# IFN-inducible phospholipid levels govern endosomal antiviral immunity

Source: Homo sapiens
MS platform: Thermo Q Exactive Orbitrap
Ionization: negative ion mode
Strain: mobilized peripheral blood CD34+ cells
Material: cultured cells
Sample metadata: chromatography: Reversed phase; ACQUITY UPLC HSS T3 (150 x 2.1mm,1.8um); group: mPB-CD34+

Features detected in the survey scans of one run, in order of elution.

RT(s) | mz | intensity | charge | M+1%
400 | 150.889 | 5.2e3 | - | -
400 | 157.872 | 5.2e3 | - | -
400 | 193.087 | 5.1e3 | - | -
400 | 263.203 | 4.8e3 | - | -
400 | 687.376 | 4.8e3 | - | -
400 | 579.194 | 4.8e3 | - | -
400 | 673.360 | 4.7e3 | - | -
400 | 307.079 | 4.4e3 | - | -
400 | 211.098 | 4.3e3 | - | -
400 | 186.122 | 4.1e3 | - | -
400 | 179.860 | 4.1e3 | - | -
400 | 228.161 | 4.0e3 | - | -
401 | 183.012 | 2.5e4 | - | -
401 | 497.190 | 8.0e3 | - | -
401 | 192.856 | 7.9e3 | - | -
401 | 553.179 | 7.5e3 | - | -
401 | 588.332 | 6.8e3 | - | -
401 | 391.022 | 6.2e3 | - | -
401 | 245.895 | 5.8e3 | - | -
401 | 737.463 | 5.7e3 | - | -
401 | 201.859 | 5.6e3 | - | -
401 | 597.168 | 5.4e3 | - | -
401 | 244.898 | 5.0e3 | - | -
401 | 451.216 | 5.0e3 | - | -
401 | 557.179 | 4.8e3 | - | -
401 | 225.125 | 4.8e3 | - | -
401 | 157.051 | 4.7e3 | - | -
401 | 182.861 | 4.6e3 | - | -
401 | 309.281 | 4.5e3 | - | -
401 | 176.859 | 4.4e3 | - | -
401 | 272.862 | 4.4e3 | - | -
401 | 182.856 | 3.7e3 | - | -
401 | 222.125 | 3.7e3 | - | -
402 | 150.067 | 1.7e4 | - | -
402 | 342.210 | 9.1e3 | - | -
402 | 506.182 | 7.8e3 | - | -
402 | 482.138 | 5.7e3 | - | -
402 | 197.852 | 5.0e3 | - | -
402 | 358.996 | 4.6e3 | - | -
402 | 1057.654 | 3.7e3 | - | -
402 | 399.157 | 9.6e3 | - | -
402 | 437.179 | 9.4e3 | - | -
402 | 516.162 | 6.8e3 | - | -
402 | 214.153 | 5.2e3 | - | -
402 | 1027.645 | 5.2e3 | - | -
402 | 179.082 | 5.0e3 | - | -
402 | 379.271 | 5.0e3 | - | -
402 | 205.110 | 4.7e3 | - | -
402 | 165.837 | 4.6e3 | - | -
402 | 195.114 | 4.2e3 | - | -
402 | 443.303 | 3.9e3 | - | -
403 | 1013.630 | 6.2e3 | - | -
403 | 180.923 | 4.6e3 | - | -
403 | 153.092 | 4.5e3 | - | -
403 | 228.169 | 4.3e3 | - | -
403 | 234.982 | 4.3e3 | - | -
403 | 216.998 | 3.8e3 | - | -
403 | 196.902 | 7.3e3 | - | -
403 | 475.201 | 6.2e3 | - | -
403 | 163.840 | 5.0e3 | - | -
403 | 239.872 | 4.3e3 | - | -
403 | 490.196 | 4.2e3 | - | -
404 | 983.619 | 7.7e3 | 1 | 60
404 | 483.175 | 5.5e3 | - | -
404 | 239.913 | 5.2e3 | - | -
404 | 564.333 | 5.2e3 | - | -
404 | 1380.996 | 5.1e3 | - | -
404 | 440.129 | 5.1e3 | - | -
404 | 353.202 | 5.0e3 | - | -
404 | 295.265 | 4.5e3 | - | -
404 | 284.196 | 4.3e3 | - | -
404 | 188.083 | 4.1e3 | - | -
404 | 1281.003 | 4.0e3 | - | -
404 | 325.205 | 3.9e3 | - | -
405 | 450.264 | 1.2e4 | - | -
405 | 969.604 | 8.1e3 | - | -
405 | 296.261 | 4.8e3 | - | -
405 | 288.949 | 4.5e3 | - | -
405 | 184.098 | 4.5e3 | - | -
405 | 275.203 | 4.2e3 | - | -
405 | 416.023 | 4.1e3 | - | -
405 | 239.166 | 8.1e3 | - | -
405 | 172.098 | 4.1e3 | - | -
405 | 206.851 | 3.7e3 | - | -
406 | 367.233 | 9.8e3 | - | -
406 | 925.578 | 1.1e4 | 1 | 46
406 | 223.020 | 7.1e3 | - | -
406 | 255.247 | 6.3e3 | - | -
406 | 210.932 | 5.2e3 | - | -
406 | 297.208 | 4.3e3 | - | -
406 | 339.328 | 4.2e3 | - | -
406 | 354.221 | 4.0e3 | - | -
407 | 939.593 | 1.2e4 | - | -
407 | 255.223 | 5.9e3 | - | -
407 | 192.114 | 5.5e3 | - | -
407 | 192.959 | 4.0e3 | - | -
407 | 182.856 | 3.8e3 | - | -
408 | 621.323 | 1.4e4 | - | -
408 | 285.245 | 7.2e3 | - | -
408 | 237.187 | 4.9e3 | - | -
409 | 418.216 | 2.5e4 | 1 | 17
409 | 242.873 | 5.3e3 | - | -
409 | 150.067 | 1.9e4 | - | -
409 | 306.908 | 6.0e3 | - | -
409 | 452.956 | 5.1e3 | - | -
410 | 895.567 | 1.1e4 | - | -
410 | 159.066 | 5.3e3 | - | -
410 | 371.157 | 4.5e3 | - | -
410 | 812.547 | 4.3e3 | - | -
410 | 509.290 | 3.8e3 | - | -
410 | 217.109 | 3.7e3 | - | -
410 | 881.552 | 1.5e4 | 1 | 36
410 | 636.391 | 7.1e3 | - | -
410 | 309.281 | 4.6e3 | - | -
411 | 500.280 | 2.2e4 | 1 | 26
411 | 524.280 | 1.3e4 | - | -
411 | 153.092 | 3.7e3 | - | -
412 | 236.871 | 4.0e3 | - | -
412 | 358.996 | 4.0e3 | - | -
412 | 419.207 | 3.9e3 | - | -
412 | 238.949 | 4.8e3 | - | -
412 | 370.952 | 4.1e3 | - | -
412 | 172.098 | 3.8e3 | - | -
413 | 602.349 | 1.8e4 | - | -
413 | 837.524 | 1.6e4 | 1 | 46
413 | 588.333 | 1.6e4 | - | -
413 | 851.541 | 1.5e4 | 1 | 69
413 | 303.962 | 4.6e3 | - | -
413 | 291.198 | 4.5e3 | - | -
413 | 183.066 | 4.2e3 | - | -
414 | 150.067 | 1.5e4 | - | -
414 | 249.150 | 4.2e3 | - | -
414 | 492.364 | 4.0e3 | - | -
414 | 421.933 | 3.8e3 | - | -
414 | 429.287 | 2.2e4 | 1 | 29
414 | 476.280 | 7.2e3 | - | -
414 | 311.136 | 4.4e3 | - | -
414 | 283.249 | 4.3e3 | - | -
414 | 297.208 | 4.1e3 | - | -
414 | 158.893 | 3.9e3 | - | -
415 | 355.287 | 6.3e3 | - | -
415 | 204.114 | 4.1e3 | - | -
415 | 807.515 | 1.7e4 | 1 | 50
415 | 272.862 | 4.0e3 | - | -
415 | 351.222 | 3.9e3 | - | -
415 | 150.055 | 3.9e3 | - | -
415 | 191.984 | 3.9e3 | - | -
416 | 191.056 | 3.8e3 | - | -
416 | 211.930 | 3.7e3 | - | -
417 | 793.499 | 1.8e4 | 1 | 39
417 | 266.152 | 5.0e3 | - | -
417 | 448.139 | 4.7e3 | - | -
417 | 816.615 | 4.0e3 | - | -
417 | 255.247 | 6.4e3 | - | -
417 | 449.329 | 6.1e3 | - | -
417 | 192.103 | 4.8e3 | - | -
417 | 156.066 | 4.6e3 | - | -
417 | 271.086 | 3.7e3 | - | -
418 | 564.333 | 1.3e4 | 1 | 36
418 | 571.351 | 1.2e4 | 1 | 42
418 | 585.367 | 9.6e3 | 1 | 40
418 | 176.930 | 5.3e3 | - | -
418 | 409.227 | 4.2e3 | - | -
418 | 232.062 | 4.0e3 | - | -
418 | 313.240 | 1.9e4 | 1 | 26
418 | 578.349 | 1.6e4 | 1 | 42
418 | 407.917 | 4.5e3 | - | -
418 | 253.145 | 4.4e3 | - | -
418 | 269.152 | 4.1e3 | - | -
418 | 188.083 | 4.1e3 | - | -
418 | 179.860 | 4.0e3 | - | -
419 | 593.163 | 4.6e3 | - | -
419 | 214.153 | 4.6e3 | - | -
419 | 170.082 | 4.4e3 | - | -
419 | 192.114 | 4.1e3 | - | -
419 | 395.268 | 3.9e3 | - | -
419 | 264.198 | 3.7e3 | - | -
420 | 165.040 | 2.8e4 | - | -
420 | 763.488 | 2.0e4 | 1 | 46
420 | 749.472 | 1.9e4 | 1 | 32
420 | 257.926 | 6.0e3 | - | -
420 | 257.213 | 4.7e3 | - | -
420 | 160.978 | 3.9e3 | - | -
420 | 1465.972 | 6.4e3 | - | -
420 | 299.160 | 4.3e3 | - | -
420 | 411.167 | 4.0e3 | - | -
420 | 211.098 | 4.0e3 | - | -
421 | 706.449 | 4.7e3 | - | -
421 | 848.639 | 4.6e3 | - | -
421 | 403.129 | 4.4e3 | - | -
421 | 216.124 | 4.2e3 | - | -
421 | 186.122 | 3.7e3 | - | -
422 | 251.202 | 1.4e4 | - | -
422 | 339.222 | 5.0e3 | - | -
422 | 830.595 | 4.0e3 | - | -
422 | 325.205 | 3.9e3 | - | -
422 | 220.996 | 3.9e3 | - | -
422 | 513.312 | 2.5e4 | 1 | 34
422 | 270.110 | 4.2e3 | - | -
422 | 366.995 | 4.2e3 | - | -
